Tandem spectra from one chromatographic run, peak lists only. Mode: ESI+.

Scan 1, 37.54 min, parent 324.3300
(307.3109,100) (306.2930,92) (282.3313,81) (268.3326,55) (289.3188,32) (264.1617,30) (265.2771,16) (221.1715,14) (123.1558,12) (288.2530,12)

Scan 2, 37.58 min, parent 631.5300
(519.5204,100) (518.5284,59) (545.5555,15) (432.4475,15) (433.4224,13) (517.5508,10) (544.5964,7) (489.5246,7) (476.5070,6) (477.5206,5)

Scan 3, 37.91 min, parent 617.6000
(227.1905,100) (255.2614,99) (599.5972,71) (320.3268,45) (557.5834,31) (600.5681,30) (561.4412,25) (505.5235,21) (228.1463,17) (559.6179,16)

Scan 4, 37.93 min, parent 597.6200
(299.3738,100) (298.3559,44) (579.4685,17) (580.5436,13) (505.4645,5) (489.4212,5) (537.5339,4) (228.2754,3) (487.5069,3) (539.6060,2)

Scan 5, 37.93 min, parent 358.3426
(296.3304,100) (326.2688,12) (340.3569,11) (298.3093,6) (288.0089,3) (325.2676,3) (339.3768,2) (323.0132,2) (154.0464,2) (339.7165,2)

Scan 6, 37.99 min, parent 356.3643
(338.4035,100) (339.3304,37) (300.3389,20) (325.3269,18) (268.1530,10) (104.0696,5) (295.2956,5) (340.1806,4) (267.0703,3) (282.1537,3)

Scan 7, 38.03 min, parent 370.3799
(355.0563,100) (353.3931,87) (259.1865,48) (241.1485,16) (335.3308,9) (147.1288,9) (129.0488,8) (339.4173,6) (315.3250,4) (336.3614,4)

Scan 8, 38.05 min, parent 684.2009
(359.0275,100) (341.0167,51) (149.0444,44) (225.0421,43) (285.0089,36) (221.0835,35) (355.0689,31) (239.0941,22) (299.0608,22) (167.0551,14)

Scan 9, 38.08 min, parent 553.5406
(296.3303,100) (133.0856,99) (534.5977,31) (134.0891,29) (297.3328,19) (177.1112,18) (535.4275,17) (300.3260,17) (535.6015,14) (283.1760,11)

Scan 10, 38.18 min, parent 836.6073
(227.1915,100) (819.7275,26) (651.6799,11) (487.4116,6) (227.8236,6) (749.7212,6) (818.9072,4) (531.4913,2) (777.6091,2) (359.3842,2)

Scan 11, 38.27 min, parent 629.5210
(517.4697,100) (431.3900,19) (543.5569,14) (487.4692,8) (461.4029,4) (475.4530,4) (364.3268,3) (612.6268,2) (611.5112,2) (518.4279,2)

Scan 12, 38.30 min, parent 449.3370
(431.4441,100) (389.3354,15) (432.2495,15) (419.4233,14) (433.1524,14) (413.4930,13) (393.3755,9) (430.7787,8) (417.4684,8) (403.4157,5)

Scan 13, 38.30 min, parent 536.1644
(299.0611,100) (281.0505,58) (149.0445,53) (415.0355,45) (344.9754,20) (359.0277,16) (167.0550,15) (221.0836,11) (223.0630,10) (341.0171,9)

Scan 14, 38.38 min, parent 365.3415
(113.0596,100) (123.1167,79) (109.1011,75) (137.1322,73) (151.1478,53) (95.0855,42) (294.2787,37) (137.0959,35) (155.1063,32) (123.0802,31)

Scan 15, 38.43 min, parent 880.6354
(227.1999,100) (171.1374,15) (283.2626,14) (111.0438,3) (255.2314,2) (199.1689,2) (793.4738,1)

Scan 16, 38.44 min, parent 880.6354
(227.1403,100) (283.2433,26) (863.7551,24) (793.6354,8) (862.7205,6) (880.6273,5) (227.7569,5) (255.2531,4) (199.2476,2) (513.4371,2)

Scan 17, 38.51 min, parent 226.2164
(167.1688,100) (208.2522,78) (166.1203,64) (209.1849,45) (180.1640,6) (181.1037,5) (123.1546,3) (168.1629,2) (194.1277,2) (169.2148,2)

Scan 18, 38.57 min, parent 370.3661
(352.4041,100) (314.3837,29) (353.3214,7) (323.3642,5) (335.3907,4) (324.3880,2) (124.1447,2) (310.2993,1) (328.2700,1) (327.3490,1)

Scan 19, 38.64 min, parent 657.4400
(639.5303,100) (640.5911,50) (599.5377,39) (625.5798,30) (537.7054,27) (572.2903,21) (621.7566,16) (601.7269,16) (559.5652,14) (581.2659,14)

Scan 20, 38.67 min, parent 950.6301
(171.1375,100) (309.2779,94) (286.9908,11) (146.9838,4) (571.7956,4) (512.9814,4) (111.0432,4) (194.8444,4) (98.0417,4) (718.4907,4)

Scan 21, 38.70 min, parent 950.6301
(897.7158,100) (841.6902,73) (765.5118,60) (821.6714,56) (803.6317,47) (859.7137,42) (309.3680,40) (915.7333,36) (785.5015,32) (932.7051,27)

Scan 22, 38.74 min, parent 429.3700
(411.4219,100) (341.0829,63) (318.9669,42) (393.3948,40) (342.1091,8) (412.3861,7) (271.2910,6) (313.3163,6) (373.4092,6) (253.2061,6)

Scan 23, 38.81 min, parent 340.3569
(312.3545,100) (322.3168,46) (296.3695,33) (323.3258,23) (283.3144,8) (256.3182,4) (313.0900,4) (305.3501,4) (111.0657,3) (297.3528,3)

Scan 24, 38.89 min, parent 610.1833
(285.0089,100) (355.0688,79) (221.0835,50) (299.0610,48) (149.0444,46) (239.0941,33) (281.0505,29) (400.9837,25) (344.9754,18) (418.9942,16)

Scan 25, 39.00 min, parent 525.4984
(255.1195,100) (184.0723,85) (296.3336,41) (363.3696,36) (469.1155,36) (104.1075,35) (268.3002,30) (167.0236,29) (123.0800,28) (106.8840,27)

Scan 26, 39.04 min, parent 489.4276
(471.4599,100) (433.3383,96) (472.3823,32) (432.3366,24) (431.4908,20) (429.3242,18) (377.3507,16) (401.1384,12) (415.3515,8) (328.3885,8)

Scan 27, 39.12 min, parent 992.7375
(645.5707,100) (627.5061,77) (295.1882,51) (277.1492,47) (535.4917,42) (351.2570,34) (975.9043,27) (515.4167,26) (533.5187,20) (663.6277,18)

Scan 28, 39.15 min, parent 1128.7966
(255.2062,100) (1111.9545,46) (227.2158,16) (1110.8811,6) (387.3488,6) (359.3234,5) (885.8156,4) (689.4206,4) (531.4516,3) (980.7566,3)

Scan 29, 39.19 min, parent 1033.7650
(1015.7751,100) (997.8484,69) (913.7428,60) (948.8882,38) (935.9961,37) (973.7345,34) (789.8055,32) (912.5056,31) (975.5551,23) (903.9421,23)

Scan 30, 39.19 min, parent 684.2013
(359.0280,100) (149.0446,51) (341.0172,49) (225.0423,45) (285.0091,42) (221.0837,39) (355.0690,25) (299.0612,25) (239.0943,24) (400.9844,14)

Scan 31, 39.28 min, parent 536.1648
(299.0611,100) (281.0505,60) (149.0445,50) (415.0355,46) (344.9753,20) (359.0276,16) (167.0550,15) (221.0837,11) (223.0629,10) (341.0164,8)

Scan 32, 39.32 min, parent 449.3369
(431.4745,100) (419.4478,19) (371.4504,17) (432.4374,10) (389.4051,10) (417.4074,8) (403.4508,7) (337.4183,6) (281.2737,5) (361.3678,4)

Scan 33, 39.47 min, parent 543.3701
(525.6307,100) (526.5436,41) (487.4366,29) (483.2950,23) (508.3957,20) (485.5476,19) (511.5110,15) (507.4693,14) (469.4494,13) (486.7303,12)

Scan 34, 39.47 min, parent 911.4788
(509.2024,100) (527.2124,67) (911.4767,65) (124.9372,27) (198.9735,11) (583.2379,11) (142.9477,10) (373.2102,10) (176.9917,9) (227.2000,6)

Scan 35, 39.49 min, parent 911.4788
(509.2682,100) (510.2605,21) (527.2771,5) (893.6997,3) (894.6643,2) (309.3494,2) (893.0427,1) (837.7115,1)

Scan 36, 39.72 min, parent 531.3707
(513.5182,100) (475.4923,66) (473.4247,32) (471.4333,22) (514.5009,21) (221.2509,21) (486.4183,19) (457.4904,19) (512.6185,19) (499.5807,13)

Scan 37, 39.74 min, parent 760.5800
(184.0051,100) (487.3200,55) (505.1638,45) (311.3214,32) (281.0557,24) (497.3864,21) (742.7212,18) (283.1038,17) (683.6100,17) (503.1750,16)

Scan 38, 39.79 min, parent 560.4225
(417.2543,100) (222.1461,62) (223.1473,61) (361.1930,52) (249.1916,50) (460.2744,42) (543.9423,33) (476.5145,30) (99.0432,30) (536.3054,29)

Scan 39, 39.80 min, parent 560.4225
(542.4550,100) (543.3877,80) (473.4254,41) (541.5287,37) (525.3148,28) (502.5002,23) (442.3442,21) (501.4116,21) (497.8499,16) (500.3880,15)

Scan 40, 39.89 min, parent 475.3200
(363.1983,100) (419.2606,93) (362.1955,63) (475.3260,26) (418.2579,26) (361.1925,11) (123.1165,4) (109.1010,4) (307.1363,4) (306.1318,3)

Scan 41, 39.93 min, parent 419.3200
(363.2776,100) (275.1680,56) (401.4506,52) (293.2484,51) (127.1587,42) (402.3801,37) (362.2432,30) (361.3766,7) (149.1096,7) (279.2978,5)

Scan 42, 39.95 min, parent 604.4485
(586.5740,100) (132.0893,93) (587.5767,86) (492.4755,36) (545.5305,27) (572.5315,21) (546.4811,20) (585.8303,17) (558.5458,15) (516.7504,14)

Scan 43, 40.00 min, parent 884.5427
(797.7083,100) (866.6260,75) (825.5374,39) (595.5092,32) (867.6902,32) (826.7703,26) (800.0815,24) (853.6270,22) (799.1248,21) (849.8827,20)

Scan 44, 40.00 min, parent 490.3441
(336.3606,100) (232.8853,21) (305.1046,21) (468.2737,20) (293.6999,20) (106.8829,20) (419.3877,19)

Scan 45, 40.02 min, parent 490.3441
(473.4328,100) (472.4264,95) (371.2253,31) (430.4062,21) (455.3204,20) (403.2040,15) (432.4506,13) (431.5187,10) (358.4135,8) (213.1404,8)

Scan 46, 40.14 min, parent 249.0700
(132.0682,100) (118.1150,31) (231.1563,22) (221.2173,6) (179.2075,4) (232.1815,4) (203.2484,3) (213.2254,3) (191.1566,3) (135.0354,2)

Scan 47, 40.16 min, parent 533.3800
(474.3753,100) (473.4527,65) (515.4190,53) (516.4621,16) (475.3556,11) (459.4805,9) (210.0920,6) (487.5351,5) (477.1359,5) (501.5832,4)

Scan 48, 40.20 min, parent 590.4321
(573.4762,100) (572.6028,25) (530.3117,7) (571.9020,7) (558.5873,6) (551.3573,6) (447.4102,6) (531.7816,5) (554.5165,4) (545.6567,4)

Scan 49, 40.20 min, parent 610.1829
(355.0688,100) (285.0090,29) (221.0836,26) (299.0610,22) (149.0444,18) (239.0942,17) (281.0504,13) (400.9839,11) (415.0354,10) (418.9942,8)

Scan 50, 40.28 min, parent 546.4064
(473.3869,100) (529.4337,79) (528.5113,39) (490.3591,16) (527.6695,13) (514.5545,7) (472.4118,7) (486.3863,6) (403.3724,6) (511.5395,5)

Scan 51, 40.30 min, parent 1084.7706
(255.1908,100) (227.1484,45) (1067.9299,27) (1067.3134,5) (387.4106,4) (256.0428,3) (359.3826,3) (531.4345,3) (1066.5715,3) (487.3994,3)

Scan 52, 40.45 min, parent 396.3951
(378.4229,100) (379.2770,22) (284.3426,20) (338.3883,17) (364.1801,14) (360.3592,11) (354.4388,11) (337.3090,10) (253.1778,8) (352.4285,8)

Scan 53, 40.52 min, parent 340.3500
(323.3849,100) (322.3982,82) (305.3672,52) (304.3515,41) (282.3345,10) (256.3221,3) (283.3392,3) (324.0826,2) (185.1895,2) (242.2804,2)

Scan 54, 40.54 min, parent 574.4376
(102.1276,100) (311.2930,13) (101.0595,11) (227.2008,6) (255.2307,4) (256.2357,4) (361.1869,3) (301.1625,3) (102.0912,3) (417.2557,2)

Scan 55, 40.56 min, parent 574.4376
(557.4780,100) (301.1588,87) (556.5930,73) (311.2292,69) (516.4726,54) (473.5577,25) (555.5757,25) (497.5557,18) (515.2814,17) (514.5612,16)

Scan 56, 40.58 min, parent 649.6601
(338.3171,100) (312.2834,38) (631.6331,16) (632.4946,5) (589.6111,5) (591.4504,4) (321.3472,4) (339.3254,3) (593.4493,3) (561.5245,2)

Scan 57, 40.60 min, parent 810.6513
(751.7032,100) (793.6996,81) (625.6103,46) (723.7239,33) (473.3417,27) (792.8247,27) (184.0580,24) (669.8654,19) (603.6948,19) (207.9580,18)

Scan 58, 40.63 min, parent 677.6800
(339.3531,100) (338.3717,54) (340.3294,53) (659.5432,4) (322.3261,4) (340.9323,3) (304.3701,2) (660.5301,2) (321.3169,2) (323.2990,2)

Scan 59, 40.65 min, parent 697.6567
(679.5811,100) (599.6091,100) (680.5578,70) (360.3952,40) (600.6219,34) (639.5791,28) (637.7097,28) (638.5361,23) (681.6015,21) (295.1620,21)

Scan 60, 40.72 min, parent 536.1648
(299.0612,100) (281.0506,60) (149.0446,54) (415.0357,43) (344.9755,23) (167.0551,16) (359.0277,15) (223.0630,10) (221.0837,10) (341.0174,8)

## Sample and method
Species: Homo sapiens
Instrument: LTQ Orbitrap Velos
Time: 12 h
Material: primary lung fibroblasts
Method: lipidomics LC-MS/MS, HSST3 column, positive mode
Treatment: icMERS-CoV infection
Project: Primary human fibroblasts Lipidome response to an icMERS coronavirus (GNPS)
